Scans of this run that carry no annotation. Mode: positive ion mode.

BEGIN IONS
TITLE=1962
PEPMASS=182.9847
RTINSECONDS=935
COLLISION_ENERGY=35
141.836 100
END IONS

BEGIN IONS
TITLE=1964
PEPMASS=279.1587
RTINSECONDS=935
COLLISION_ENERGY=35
149.184 12
166.980 33
203.207 3
204.849 100
220.931 7
233.123 5
261.015 19
END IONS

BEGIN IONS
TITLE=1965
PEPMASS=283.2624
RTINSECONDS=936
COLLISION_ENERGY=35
94.962 4
110.883 5
133.068 4
135.065 9
149.041 14
165.019 9
176.961 13
199.066 4
213.079 8
221.221 5
241.138 22
241.910 6
265.201 100
280.971 4
END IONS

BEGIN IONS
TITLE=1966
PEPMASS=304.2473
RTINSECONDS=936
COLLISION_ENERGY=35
168.957 5
184.196 6
199.188 11
219.130 6
258.945 20
259.757 4
262.982 68
263.892 13
268.139 6
273.153 8
280.849 16
283.848 7
286.863 100
290.038 17
END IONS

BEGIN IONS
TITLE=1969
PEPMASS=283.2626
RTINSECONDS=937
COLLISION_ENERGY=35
94.952 6
135.084 8
148.889 6
176.966 10
205.091 4
212.794 6
225.199 4
226.901 4
241.304 11
242.051 11
247.313 28
252.926 4
265.276 100
267.201 7
END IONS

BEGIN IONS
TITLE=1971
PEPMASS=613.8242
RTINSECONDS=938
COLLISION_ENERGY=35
268.099 20
511.268 52
572.424 61
573.056 44
595.030 100
END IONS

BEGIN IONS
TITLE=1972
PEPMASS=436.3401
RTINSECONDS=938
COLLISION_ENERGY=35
391.113 100
395.047 7
395.799 4
END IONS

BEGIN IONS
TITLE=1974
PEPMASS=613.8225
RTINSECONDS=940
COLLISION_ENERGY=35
402.777 22
415.324 8
427.336 21
455.240 30
543.305 14
567.415 29
586.795 36
602.205 37
604.331 100
END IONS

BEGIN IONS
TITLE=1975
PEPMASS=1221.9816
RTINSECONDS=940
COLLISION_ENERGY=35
666.011 6
765.949 12
777.834 7
870.396 6
878.125 24
890.021 6
970.140 5
978.050 35
978.979 24
990.140 37
991.167 5
1090.158 100
1091.110 14
1178.583 5
END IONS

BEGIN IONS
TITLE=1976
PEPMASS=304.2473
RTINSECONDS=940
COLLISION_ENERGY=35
257.980 4
258.910 10
262.289 17
263.015 56
264.008 100
280.936 10
286.293 85
287.021 72
END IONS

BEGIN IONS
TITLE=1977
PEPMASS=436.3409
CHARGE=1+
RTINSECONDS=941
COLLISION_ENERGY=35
140.062 32
370.142 5
391.013 100
395.063 4
433.943 5
END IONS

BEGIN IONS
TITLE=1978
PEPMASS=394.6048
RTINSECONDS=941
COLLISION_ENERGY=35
130.873 5
172.987 14
209.116 32
253.289 7
262.927 7
286.806 6
338.963 18
348.124 24
353.437 7
363.382 45
366.151 33
375.979 68
377.168 100
END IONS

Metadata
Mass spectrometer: LTQ-FT (Thermo Fisher Scientific)
Sample: blank or medium control
Dataset: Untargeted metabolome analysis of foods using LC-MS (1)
